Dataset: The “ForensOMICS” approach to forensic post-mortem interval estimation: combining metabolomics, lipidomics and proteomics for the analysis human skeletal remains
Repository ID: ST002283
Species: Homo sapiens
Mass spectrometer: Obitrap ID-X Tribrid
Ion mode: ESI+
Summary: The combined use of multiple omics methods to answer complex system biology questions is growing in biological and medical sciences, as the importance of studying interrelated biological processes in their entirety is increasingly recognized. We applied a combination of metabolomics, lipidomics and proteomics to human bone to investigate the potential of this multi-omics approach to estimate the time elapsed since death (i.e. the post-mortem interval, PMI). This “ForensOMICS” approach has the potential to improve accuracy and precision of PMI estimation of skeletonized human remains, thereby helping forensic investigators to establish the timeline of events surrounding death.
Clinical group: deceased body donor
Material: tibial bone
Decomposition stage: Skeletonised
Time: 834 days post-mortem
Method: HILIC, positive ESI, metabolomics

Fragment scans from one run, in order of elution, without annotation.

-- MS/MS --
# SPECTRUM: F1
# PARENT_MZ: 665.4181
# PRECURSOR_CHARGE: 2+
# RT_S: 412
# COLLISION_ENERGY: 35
m/z;intensidad
123.9233;91
127.3585;88
133.0853;999
173.4558;124
173.4632;221
176.3721;116
177.1114;394
178.3198;105
187.3765;108
199.1236;141
221.1379;273
226.9354;117
282.1436;158
287.9582;134
424.2177;190
457.0798;133
465.6424;158
943.7315;151
1146.1478;161

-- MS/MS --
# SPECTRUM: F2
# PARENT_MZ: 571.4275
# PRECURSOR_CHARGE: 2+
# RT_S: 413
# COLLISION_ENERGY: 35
m/z;intensidad
119.3255;175
120.2476;222
124.4977;190
132.3153;194
133.0853;999
134.0883;201
141.4416;248
170.7782;279
173.4586;839
177.1108;559
230.8685;240
237.0051;222
239.5084;244
378.7447;300
563.9144;299
618.7357;287
635.3846;324
1017.0968;315

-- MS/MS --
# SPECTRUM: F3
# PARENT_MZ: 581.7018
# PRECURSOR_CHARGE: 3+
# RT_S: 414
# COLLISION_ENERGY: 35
m/z;intensidad
143.5398;146
152.3850;140
173.4574;999
173.4663;314
177.1113;579
179.9450;163
221.1376;185
282.2802;192
298.1414;170
317.0090;228
390.7497;225
481.2349;195
509.8466;219
537.5335;415
544.1275;185
556.6981;198
557.4546;177
636.9847;189
738.4069;219
790.7441;209
840.7092;201
1058.1230;209
1455.6051;207

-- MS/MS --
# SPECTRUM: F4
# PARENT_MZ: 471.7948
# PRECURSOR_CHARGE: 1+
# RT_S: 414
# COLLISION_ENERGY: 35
m/z;intensidad
115.0556;451
130.6513;447
173.4616;999
228.3621;505
245.6577;485
277.5164;465
331.5591;521
355.9471;458

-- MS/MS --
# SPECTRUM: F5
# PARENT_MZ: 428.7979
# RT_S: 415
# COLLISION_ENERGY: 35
m/z;intensidad
70.0647;999
85.0576;880
131.8227;966
134.0233;840
221.2386;950
266.2306;853
315.2654;939
411.9695;965

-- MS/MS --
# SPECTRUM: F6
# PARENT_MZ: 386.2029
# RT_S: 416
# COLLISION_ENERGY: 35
m/z;intensidad
64.9442;506
86.0594;526
118.8976;453
131.0810;999
240.9579;441
255.7686;461

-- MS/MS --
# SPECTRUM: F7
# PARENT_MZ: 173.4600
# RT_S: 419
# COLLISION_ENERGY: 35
m/z;intensidad
57.9316;994
63.8989;876
103.0034;873
162.9968;923
166.1299;999

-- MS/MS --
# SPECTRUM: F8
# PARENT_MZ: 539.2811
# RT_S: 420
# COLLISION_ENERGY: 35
m/z;intensidad
89.0592;999
91.1051;372
134.8675;435
167.0308;355
177.1112;396
208.2078;336
241.1769;321
330.8435;659

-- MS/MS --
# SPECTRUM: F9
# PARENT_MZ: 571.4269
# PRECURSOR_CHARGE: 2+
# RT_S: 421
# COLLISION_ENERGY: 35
m/z;intensidad
107.8506;120
111.6527;126
115.8293;153
133.0853;999
143.7919;159
147.0675;167
147.3377;180
147.3461;216
147.3567;390
147.3656;296
147.3754;299
165.2376;171
173.4604;429
177.1112;398
179.5140;218
221.1376;258
222.9613;185
256.2023;199
527.0865;208
617.1336;221
1045.3981;223
1143.0682;209

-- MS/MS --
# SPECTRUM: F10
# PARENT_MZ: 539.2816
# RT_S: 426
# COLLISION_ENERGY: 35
m/z;intensidad
72.0446;372
84.1192;353
89.0591;647
133.0854;640
301.1488;506
330.8433;999
525.3044;358

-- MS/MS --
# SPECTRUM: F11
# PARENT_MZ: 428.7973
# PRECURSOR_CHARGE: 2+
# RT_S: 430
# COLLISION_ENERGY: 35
m/z;intensidad
92.1246;335
93.3299;251
93.5117;339
99.6379;370
123.0660;386
132.4141;498
147.3358;422
147.3461;790
147.3562;999
147.3659;739
147.3753;503
147.3858;570
149.4237;396
160.3991;485
162.3179;439
165.5904;436
173.0902;762
173.4580;890
176.9999;517
223.0064;501
225.3733;549
225.3867;437
250.4959;514
264.6028;545
267.4457;544
268.1278;781
304.3286;554
472.1191;630

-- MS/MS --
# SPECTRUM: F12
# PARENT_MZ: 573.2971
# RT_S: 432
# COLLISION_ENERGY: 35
m/z;intensidad
133.0852;214
185.0917;256
228.1331;205
230.1124;180
256.1280;999
285.8187;161
326.8353;139
327.1652;703
384.1873;801
455.2231;462
555.2841;211
556.2679;266

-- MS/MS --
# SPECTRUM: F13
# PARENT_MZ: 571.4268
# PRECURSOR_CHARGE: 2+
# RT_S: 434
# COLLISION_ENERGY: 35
m/z;intensidad
112.2612;73
114.4500;77
126.6937;82
127.3970;78
131.9462;75
133.0851;338
142.3469;76
147.2320;88
164.2449;106
167.3318;95
173.4599;999
173.6826;93
177.1116;116
188.5924;92
215.1585;94
263.3785;95
272.5541;106
309.4962;103
382.0454;105
392.1024;119
483.3568;115
849.1529;136
1055.1100;141

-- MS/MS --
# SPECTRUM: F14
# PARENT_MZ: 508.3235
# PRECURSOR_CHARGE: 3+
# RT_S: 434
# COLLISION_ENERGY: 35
m/z;intensidad
133.0852;999
138.6440;287
147.3463;319
147.3562;558
147.3652;481
147.3744;328
147.3825;242
157.6520;354
173.4570;495
173.4642;426
177.1114;672
184.3808;274
185.1273;317
223.1078;605
288.5298;403
302.1514;454
362.2459;329
491.4292;786
522.1159;354
818.4501;386
965.4698;365
1358.1167;377
1475.0586;389

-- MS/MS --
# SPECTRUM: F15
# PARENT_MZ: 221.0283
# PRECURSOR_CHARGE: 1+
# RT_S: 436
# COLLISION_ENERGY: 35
m/z;intensidad
60.0553;97
73.9531;94
74.9609;57
78.0294;35
90.9795;186
91.9635;87
108.9900;72
115.9747;244
116.9587;46
131.8685;40
133.0012;594
133.9852;999
137.1122;40
140.8481;38
151.0117;132
151.9962;57
157.0011;253
157.9962;230
174.0275;102
175.0228;423
188.8517;38
192.9716;44
193.0332;80
198.0279;39

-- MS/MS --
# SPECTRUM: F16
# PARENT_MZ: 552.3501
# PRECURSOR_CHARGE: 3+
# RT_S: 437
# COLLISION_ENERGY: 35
m/z;intensidad
143.6673;427
147.3481;806
147.3574;999
147.3650;841
147.3739;444
147.3825;539
153.7013;486
173.4583;852
177.1110;709
206.7681;677
216.7153;535
221.1367;967
232.0907;583
525.7464;608
535.4543;748
611.2119;652
742.4961;671

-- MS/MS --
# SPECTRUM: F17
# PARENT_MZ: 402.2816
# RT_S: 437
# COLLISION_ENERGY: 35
m/z;intensidad
84.9201;363
89.0593;527
98.0711;349
110.8922;299
116.0812;999
118.1599;337
129.1016;964
129.9109;392
240.2309;628
325.2167;342

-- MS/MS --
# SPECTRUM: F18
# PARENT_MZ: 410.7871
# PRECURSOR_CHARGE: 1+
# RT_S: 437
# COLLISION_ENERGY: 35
m/z;intensidad
66.9359;639
76.0542;605
115.0283;610
156.8244;766
159.0356;742
338.8022;999
390.9529;650

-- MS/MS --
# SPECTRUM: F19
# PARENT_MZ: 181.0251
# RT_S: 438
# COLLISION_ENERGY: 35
m/z;intensidad
62.9287;177
79.9552;209
79.9574;40
97.9655;63
116.9712;39
122.9608;348
133.0383;43
139.9873;999
145.9765;97
163.0033;376
181.0251;206

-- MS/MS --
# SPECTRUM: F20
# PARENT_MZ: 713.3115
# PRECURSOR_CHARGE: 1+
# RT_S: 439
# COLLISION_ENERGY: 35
m/z;intensidad
89.0597;119
101.9537;76
113.0833;84
133.0862;105
136.0760;999
223.1086;81
262.7167;81
332.1484;73
447.2249;212
455.3577;75
457.2103;183
475.2223;162
499.3266;76
532.2422;212
543.7845;73
643.3746;79

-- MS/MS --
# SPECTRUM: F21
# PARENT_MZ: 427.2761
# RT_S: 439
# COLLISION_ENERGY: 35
m/z;intensidad
86.0597;460
100.9512;376
116.1323;373
128.8331;379
184.1954;367
200.9094;409
250.8228;860
286.1377;820
318.3632;402
324.3250;559
328.8193;399
338.8017;999
410.7861;899

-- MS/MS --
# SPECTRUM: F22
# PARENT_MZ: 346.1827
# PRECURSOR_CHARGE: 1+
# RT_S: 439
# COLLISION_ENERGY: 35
m/z;intensidad
60.0553;999
66.0243;76
75.0256;115
93.0362;207
117.0725;142
123.0517;68
153.0218;71
155.8426;63
191.8031;64
199.2366;70
248.7791;75
304.2288;183

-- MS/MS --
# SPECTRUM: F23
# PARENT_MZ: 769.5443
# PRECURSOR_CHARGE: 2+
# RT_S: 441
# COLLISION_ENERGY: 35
m/z;intensidad
130.2914;151
133.0851;999
135.8966;162
138.5910;154
144.0099;154
162.6758;168
168.0774;166
168.8699;174
173.4585;614
176.2520;224
177.1114;370
183.1770;193
239.3316;196
246.3062;201
275.3998;193
306.8525;201
313.1828;211
335.5756;249
352.8116;238
367.9023;201
424.0808;212
444.9066;243
564.0065;213
954.7487;221
1298.5916;259
1471.0875;222

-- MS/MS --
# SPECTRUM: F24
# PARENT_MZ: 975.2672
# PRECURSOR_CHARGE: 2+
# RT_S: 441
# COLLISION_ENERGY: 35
m/z;intensidad
156.8483;121
159.5346;130
160.9158;127
162.7769;139
163.3734;125
169.3975;118
173.4555;999
173.4653;962
177.1113;245
226.8766;167
233.8312;170
275.5143;175
293.7466;187
295.8434;172
302.9010;153
309.2950;170
367.5923;142
413.0526;159
594.2329;172
952.5480;174

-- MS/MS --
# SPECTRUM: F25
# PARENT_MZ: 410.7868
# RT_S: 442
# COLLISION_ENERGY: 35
m/z;intensidad
70.0648;978
116.0814;999
120.9412;398
143.8932;407
184.0373;405
320.7919;490
338.8036;868
351.0125;426

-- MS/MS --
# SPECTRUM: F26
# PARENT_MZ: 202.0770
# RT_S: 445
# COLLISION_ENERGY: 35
m/z;intensidad
69.0893;35
72.0803;32
86.0959;46
103.1350;35
110.0093;30
153.0304;30
202.0769;999

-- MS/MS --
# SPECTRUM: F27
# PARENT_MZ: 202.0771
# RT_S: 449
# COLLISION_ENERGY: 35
m/z;intensidad
86.0960;42
98.0597;57
102.0906;33
140.0808;34
142.0976;33
143.0805;53
159.1942;30
193.1592;29
202.0768;999

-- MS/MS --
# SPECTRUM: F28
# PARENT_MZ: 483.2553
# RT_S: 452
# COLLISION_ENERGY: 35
m/z;intensidad
70.0647;505
86.0595;572
86.0962;274
89.0593;751
91.0624;285
91.1123;332
91.9509;287
115.0860;999
128.0722;287
131.0807;317
133.0853;323
146.1895;263
154.8407;250
171.0754;402
177.1113;278
182.0194;262
219.8056;270
285.1544;988
324.1143;265
346.0443;358
435.0006;334

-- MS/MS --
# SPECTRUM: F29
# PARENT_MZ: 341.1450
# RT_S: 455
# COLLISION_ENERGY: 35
m/z;intensidad
61.0716;450
89.0700;471
160.1906;430
199.0707;999
242.1130;569
275.8443;414

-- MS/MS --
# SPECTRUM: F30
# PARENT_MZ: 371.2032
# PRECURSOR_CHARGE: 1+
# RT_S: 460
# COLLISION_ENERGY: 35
m/z;intensidad
70.0648;999
89.0592;477
147.0645;584
149.9977;457
253.1805;558
295.1375;474
371.2046;517
